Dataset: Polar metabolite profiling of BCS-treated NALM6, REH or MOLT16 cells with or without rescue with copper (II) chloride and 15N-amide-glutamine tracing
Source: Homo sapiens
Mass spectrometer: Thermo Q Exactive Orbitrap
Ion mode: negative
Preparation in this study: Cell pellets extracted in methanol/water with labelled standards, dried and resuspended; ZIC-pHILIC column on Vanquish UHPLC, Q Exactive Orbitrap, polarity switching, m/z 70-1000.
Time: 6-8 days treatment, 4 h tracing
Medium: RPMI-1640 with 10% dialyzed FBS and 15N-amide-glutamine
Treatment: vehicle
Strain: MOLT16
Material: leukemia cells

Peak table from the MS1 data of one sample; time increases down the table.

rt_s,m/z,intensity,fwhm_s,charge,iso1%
245,205.975,1.8e6,10,-,-
245,257.936,1.6e6,6,-,-
245,76.748,8.0e5,6,-,-
246,277.990,9.2e5,10,-,-
246,395.015,9.1e5,23,-,-
246,261.991,1.4e6,4,-,-
246,129.032,1.4e6,26,-,-
247,189.980,1.7e6,9,-,-
247,229.999,1.5e6,13,-,-
247,286.972,1.0e6,20,-,-
247,244.008,6.3e5,6,-,-
249,154.998,2.3e6,19,-,-
249,306.844,1.2e6,25,-,-
249,261.958,1.1e6,6,-,-
249,307.125,9.4e5,4,-,-
249,260.093,8.3e5,3,-,-
249,259.965,8.2e5,14,-,-
250,278.998,8.0e5,4,-,-
250,236.969,7.5e5,8,-,-
250,394.901,6.7e5,4,-,-
252,138.970,2.3e6,48,-,-
252,139.025,1.5e6,23,-,-
252,257.952,1.3e6,12,-,-
252,123.017,1.3e6,6,-,-
252,170.993,1.3e6,6,-,-
252,307.009,1.0e6,7,-,-
252,78.906,9.4e5,7,-,-
252,379.007,8.7e5,9,-,-
253,182.011,1.9e6,12,-,-
253,202.015,1.3e6,6,-,-
253,259.867,8.6e5,9,-,-
254,229.894,9.5e5,8,-,-
255,154.998,1.7e6,6,-,-
255,259.964,1.1e6,3,-,-
255,259.967,1.1e6,3,-,-
256,277.944,1.5e6,6,-,-
256,260.096,1.4e6,22,-,-
256,625.950,1.4e6,10,-,-
258,189.980,2.1e6,10,-,-
258,229.999,1.9e6,6,-,-
258,138.944,1.6e6,22,-,-
258,141.987,1.4e6,13,-,-
258,87.996,1.3e6,7,-,-
258,242.005,1.0e6,12,-,-
259,257.952,2.3e6,8,-,-
259,258.016,1.6e6,7,-,-
260,277.990,2.3e6,7,-,-
260,227.012,1.3e6,4,-,-
260,140.052,1.3e6,6,-,-
262,176.985,1.9e6,20,-,-
262,259.999,1.3e6,9,-,-
262,294.960,1.2e6,9,-,-
262,244.008,8.7e5,7,-,-
263,258.024,1.9e6,10,-,-
263,257.944,1.5e6,6,-,-
263,257.936,1.2e6,6,-,-
263,396.178,9.8e5,9,-,-
263,260.090,9.8e5,7,-,-
264,302.015,8.6e5,19,-,-
264,261.222,8.0e5,29,-,-
266,108.005,1.5e6,14,-,-
266,147.016,1.3e6,10,-,-
266,173.027,1.3e6,6,-,-
268,82.996,2.4e6,64,-,-
268,182.011,2.3e6,12,-,-
268,139.025,2.2e6,9,-,-
268,140.992,1.9e6,19,-,-
268,138.944,1.8e6,7,-,-
268,194.012,1.7e6,7,-,-
268,198.015,1.5e6,9,-,-
268,303.007,8.9e5,6,-,-
268,293.968,8.3e5,4,-,-
269,154.997,2.5e6,17,-,-
269,258.016,1.7e6,3,-,-
269,247.978,1.7e6,7,-,-
269,259.870,1.5e6,13,-,-
271,155.978,2.0e6,62,-,-
271,258.020,1.4e6,9,-,-
272,277.990,2.2e6,4,-,-
272,199.992,2.2e6,7,-,-
272,88.107,1.8e6,6,-,-
272,154.049,1.1e6,6,-,-
273,307.129,1.6e6,22,-,-
274,154.995,2.3e6,9,-,-
274,233.987,1.1e6,4,-,-
275,176.985,1.9e6,10,-,-
276,229.999,2.2e6,7,-,-
276,380.986,1.7e6,5,-,-
276,198.987,1.6e6,20,-,-
276,257.948,1.0e6,6,-,-
278,229.975,2.5e6,13,-,-
278,153.990,2.2e6,9,-,-
278,138.944,2.1e6,12,-,-
278,176.019,1.7e6,9,-,-
278,289.955,1.4e6,10,-,-
279,395.758,8.9e5,7,-,-
279,229.895,1.6e6,8,-,-
281,258.025,2.2e6,9,-,-
281,307.126,1.7e6,5,-,-
281,185.966,1.6e6,12,-,-
281,259.967,1.5e6,6,-,-
281,199.992,1.3e6,6,-,-
281,396.174,1.1e6,4,-,-
282,257.943,2.5e6,10,-,-
282,261.991,2.4e6,5,-,-
282,274.001,2.3e6,16,-,-
282,260.969,2.3e6,6,-,-
282,286.972,1.8e6,12,-,-
282,812.921,1.7e6,7,-,-
284,198.015,2.5e6,6,-,-
284,307.130,1.8e6,3,-,-
284,380.986,1.6e6,7,-,-
285,154.997,2.4e6,9,-,-
285,189.980,2.3e6,32,-,-
285,200.985,1.2e6,9,-,-
285,243.991,1.2e6,6,-,-
287,258.016,1.9e6,14,-,-
287,263.972,1.5e6,33,-,-
287,151.995,1.3e6,9,-,-
287,244.008,1.0e6,12,-,-
288,261.221,1.2e6,23,-,-
288,259.963,2.2e6,7,-,-
288,306.843,2.0e6,25,-,-
288,147.016,1.4e6,6,-,-
288,273.986,1.3e6,4,-,-
288,310.978,1.3e6,9,-,-
291,259.998,1.2e6,6,-,-
291,218.991,1.8e6,7,-,-
292,259.094,1.8e6,6,-,-
292,302.015,1.6e6,6,-,-
294,154.997,2.2e6,7,-,-
294,307.127,1.8e6,18,-,-
294,205.983,1.7e6,6,-,-
294,186.958,1.6e6,7,-,-
295,236.969,1.3e6,6,-,-
297,306.962,2.2e6,7,-,-
297,259.966,1.8e6,16,-,-
298,258.874,1.5e6,16,-,-
298,155.978,2.0e6,13,-,-
298,129.021,1.9e6,6,-,-
298,78.906,1.9e6,12,-,-
298,259.871,1.7e6,31,-,-
300,141.987,2.0e6,9,-,-
300,175.977,1.9e6,6,-,-
300,243.991,1.2e6,6,-,-
301,306.844,1.8e6,13,-,-
301,202.015,1.7e6,9,-,-
302,138.944,2.4e6,22,-,-
302,198.015,2.2e6,12,-,-
302,260.093,1.4e6,6,-,-
302,380.986,1.4e6,9,-,-
304,138.970,2.1e6,9,-,-
304,227.000,1.8e6,4,-,-
305,178.988,1.9e6,9,-,-
305,147.016,1.9e6,6,-,-
305,257.933,1.8e6,9,-,-
305,230.080,1.5e6,7,-,-
305,306.848,1.1e6,6,-,-
307,259.095,2.0e6,20,-,-
307,230.996,1.9e6,14,-,-
307,292.966,1.3e6,6,-,-
308,261.990,2.3e6,19,-,-
308,88.107,1.9e6,6,-,-
308,202.015,1.7e6,12,-,-
308,306.840,1.6e6,4,-,-
308,231.998,1.2e6,4,-,-
309,394.885,1.7e6,4,-,-
309,261.221,1.2e6,30,-,-
310,233.978,1.9e6,7,-,-
310,262.978,1.7e6,4,-,-
310,395.023,1.5e6,6,-,-
313,395.015,2.4e6,5,-,-
313,259.867,1.4e6,6,-,-
314,82.996,2.4e6,17,-,-
314,227.012,1.6e6,30,-,-
314,247.978,1.4e6,36,-,-
314,396.934,1.2e6,7,-,-
315,275.014,1.1e6,7,-,-
316,380.986,1.6e6,3,-,-
317,258.874,1.6e6,10,-,-
317,259.967,2.3e6,7,-,-
317,259.964,1.8e6,10,-,-
318,138.944,2.1e6,10,-,-
318,394.886,1.3e6,6,-,-
320,243.991,1.6e6,7,-,-
321,286.972,2.1e6,3,-,-
321,307.129,2.0e6,23,-,-
321,259.096,1.7e6,12,-,-
321,260.002,1.2e6,5,-,-
323,260.089,1.4e6,7,-,-
323,258.020,1.3e6,7,-,-
324,227.013,1.0e6,4,-,-
326,215.988,2.4e6,28,-,-
326,189.980,2.3e6,6,-,-
326,306.843,2.0e6,6,-,-
326,258.876,1.6e6,6,-,-
326,394.879,1.5e6,4,-,-
326,302.015,1.4e6,13,-,-
329,200.984,1.7e6,10,-,-
331,364.992,2.0e6,5,-,-
331,380.986,1.9e6,13,-,-
331,263.973,2.4e6,3,-,-
331,146.009,1.9e6,9,-,-
331,201.998,1.8e6,6,-,-
333,257.941,2.5e6,4,-,-
333,141.987,2.3e6,16,-,-
333,140.052,2.0e6,6,-,-
333,396.935,1.6e6,4,-,-
333,274.001,1.5e6,5,-,-
333,395.758,1.4e6,10,-,-
334,229.999,2.4e6,5,-,-
334,310.977,1.9e6,9,-,-
334,242.005,1.5e6,5,-,-
336,88.107,2.1e6,14,-,-
336,243.991,1.9e6,12,-,-
336,263.972,1.7e6,3,-,-
337,307.130,2.2e6,14,-,-
337,259.966,2.0e6,13,-,-
337,78.906,1.6e6,35,-,-
337,260.089,1.6e6,9,-,-
337,259.964,1.6e6,16,-,-
339,246.986,2.5e6,14,-,-
339,233.978,2.3e6,6,-,-
339,306.846,2.0e6,7,-,-
339,396.179,1.5e6,9,-,-
339,260.095,1.4e6,19,-,-
340,260.000,1.0e6,13,-,-
340,138.944,2.2e6,16,-,-
340,257.936,2.1e6,13,-,-
340,258.873,1.6e6,4,-,-
342,302.016,1.4e6,6,-,-
343,151.995,1.5e6,6,-,-
344,394.924,2.4e6,6,-,-
344,147.016,2.1e6,7,-,-
344,201.998,2.0e6,7,-,-
344,197.007,1.8e6,6,-,-
344,243.991,1.6e6,5,-,-
346,207.983,2.1e6,9,-,-
346,138.970,1.8e6,13,-,-
346,246.970,1.2e6,6,-,-
347,257.948,1.2e6,6,-,-
347,129.021,2.3e6,12,-,-
347,215.988,1.9e6,9,-,-
347,625.950,1.6e6,16,-,-
347,140.052,1.4e6,10,-,-
347,178.988,1.4e6,7,-,-
347,257.936,1.3e6,5,-,-
347,303.007,1.1e6,4,-,-
347,260.092,1.0e6,6,-,-
349,126.988,1.0e6,33,-,-
350,428.934,8.9e5,7,-,-
350,396.178,7.4e5,6,-,-
352,258.012,1.3e6,9,-,-
352,394.916,1.2e6,8,-,-
352,138.944,1.1e6,22,-,-
352,286.972,9.5e5,4,-,-
352,262.978,8.2e5,6,-,-
353,259.096,6.9e5,3,-,-
353,148.995,2.4e6,32,-,-
353,123.988,2.2e6,12,-,-
353,258.008,1.5e6,7,-,-
353,147.016,8.0e5,7,-,-
353,233.987,7.4e5,9,-,-
355,151.995,1.1e6,7,-,-
355,395.015,1.1e6,7,-,-
355,228.009,9.8e5,3,-,-
355,257.952,8.7e5,6,-,-
355,260.096,8.6e5,13,-,-
356,261.990,6.6e5,6,-,-
356,137.106,2.5e6,14,-,-
356,183.001,1.7e6,25,-,-
356,258.023,1.1e6,10,-,-
356,426.954,6.2e5,9,-,-
356,260.091,5.7e5,9,-,-
357,307.000,7.6e5,7,-,-
357,413.085,6.3e5,6,-,-
358,124.988,1.6e6,19,-,-
358,245.972,1.6e6,5,-,-
358,205.975,1.4e6,17,-,-
358,182.996,1.2e6,36,-,-
358,410.961,8.4e5,6,-,-
358,259.966,6.8e5,10,-,-
358,306.841,5.1e5,5,-,-
359,198.987,9.5e5,7,-,-
359,155.978,7.6e5,7,-,-
360,395.167,2.2e6,4,-,-
360,94.996,2.1e6,22,-,-
360,321.985,2.0e6,2,-,-
360,427.941,1.6e6,6,-,-
360,379.979,1.1e6,5,-,-
360,215.988,7.6e5,7,-,-
360,310.978,5.9e5,6,-,-
362,258.008,9.9e5,16,-,-
362,394.752,2.3e6,3,-,-
362,232.987,2.0e6,6,-,-
362,257.960,1.6e6,7,-,-
362,206.991,1.3e6,16,-,-
362,365.995,3.8e5,13,-,-
363,307.130,6.0e5,10,-,-
365,165.998,1.2e6,9,-,-
365,183.989,8.3e5,12,-,-
365,201.998,7.9e5,9,-,-
365,259.869,6.8e5,6,-,-
366,594.979,1.7e6,4,-,-
366,255.234,1.1e6,6,-,-
366,395.180,2.3e6,22,-,-
366,106.997,2.3e6,17,-,-
366,141.987,7.4e5,7,-,-
366,147.016,7.0e5,10,-,-
366,207.983,6.7e5,7,-,-
368,214.996,1.3e6,12,-,-
368,78.906,6.8e5,6,-,-
369,123.996,1.3e6,17,-,-
369,394.916,1.0e6,12,-,-
369,188.985,9.6e5,10,-,-
369,395.023,9.1e5,6,-,-
369,218.991,8.1e5,16,-,-
369,83.025,7.9e5,6,-,-
369,178.988,5.5e5,6,-,-
369,241.975,4.2e5,26,-,-
369,259.874,4.1e5,6,-,-
370,261.990,7.5e5,7,-,-
371,164.019,1.3e6,22,-,-
371,152.986,1.3e6,19,-,-
371,230.009,9.1e5,3,-,-
371,230.996,7.2e5,4,-,-
371,138.970,7.2e5,13,-,-
371,307.009,5.0e5,10,-,-
372,594.980,2.0e6,4,-,-
372,154.997,8.2e5,10,-,-
373,198.016,1.7e6,38,-,-
373,87.997,1.5e6,12,-,-
373,71.014,1.4e6,22,-,-
373,122.026,8.3e5,16,-,-
373,396.934,6.7e5,16,-,-
373,257.933,5.1e5,6,-,-
375,85.030,2.2e6,28,-,-
375,102.020,1.8e6,28,-,-
375,258.088,1.3e6,19,-,-
375,215.988,8.8e5,12,-,-
375,198.987,7.3e5,19,-,-
375,246.986,7.1e5,3,-,-
375,257.944,6.1e5,5,-,-
375,259.964,3.9e5,4,-,-
375,584.977,3.9e5,4,-,-
375,260.094,3.6e5,6,-,-
376,394.764,1.9e6,9,-,-
376,321.985,1.9e6,7,-,-
376,395.941,1.3e6,7,-,-
376,390.038,1.2e6,17,-,-
376,373.022,4.8e5,10,-,-
376,277.944,2.0e6,3,-,-
376,245.972,1.3e6,4,-,-
376,625.950,1.3e6,14,-,-
376,106.042,1.2e6,9,-,-
376,408.047,8.6e5,4,-,-
376,205.975,7.8e5,12,-,-
376,641.945,7.1e5,6,-,-
376,426.954,5.9e5,7,-,-
376,337.014,4.3e5,4,-,-
378,347.026,1.0e6,19,-,-
378,306.968,2.1e6,10,-,-
378,307.004,1.7e6,13,-,-
378,154.998,1.6e6,4,-,-
378,394.923,1.5e6,19,-,-
378,277.990,1.5e6,4,-,-
378,152.986,1.4e6,9,-,-
378,243.991,1.1e6,5,-,-
378,153.990,1.1e6,13,-,-
378,428.933,1.0e6,6,-,-
378,395.015,9.5e5,13,-,-
378,270.043,7.4e5,26,-,-
378,154.059,7.3e5,7,-,-
378,365.995,6.4e5,3,-,-
378,230.996,5.6e5,3,-,-
378,139.007,5.0e5,9,-,-
378,259.998,3.7e5,7,-,-
378,302.015,3.2e5,6,-,-
379,145.016,2.5e6,33,-,-
379,83.014,9.8e5,20,-,-
379,263.972,3.6e5,4,-,-
380,293.176,2.8e5,10,-,-
381,197.482,1.2e6,9,-,-
381,214.996,1.0e6,6,-,-
381,101.025,1.0e6,25,-,-
381,394.916,9.1e5,7,-,-
381,165.042,8.3e5,7,-,-
381,392.038,5.4e5,12,-,-
381,202.988,5.2e5,7,-,-
381,413.086,3.8e5,10,-,-
381,261.990,3.5e5,3,-,-
381,242.177,3.0e5,7,-,-
382,321.985,1.2e6,4,-,-
382,395.044,4.4e5,6,-,-
383,367.007,2.3e6,57,-,-
383,395.167,1.9e6,16,-,-
383,584.977,5.4e5,3,-,-
383,378.970,4.5e5,6,-,-
383,555.021,3.9e5,10,-,-
384,87.997,1.1e6,7,-,-
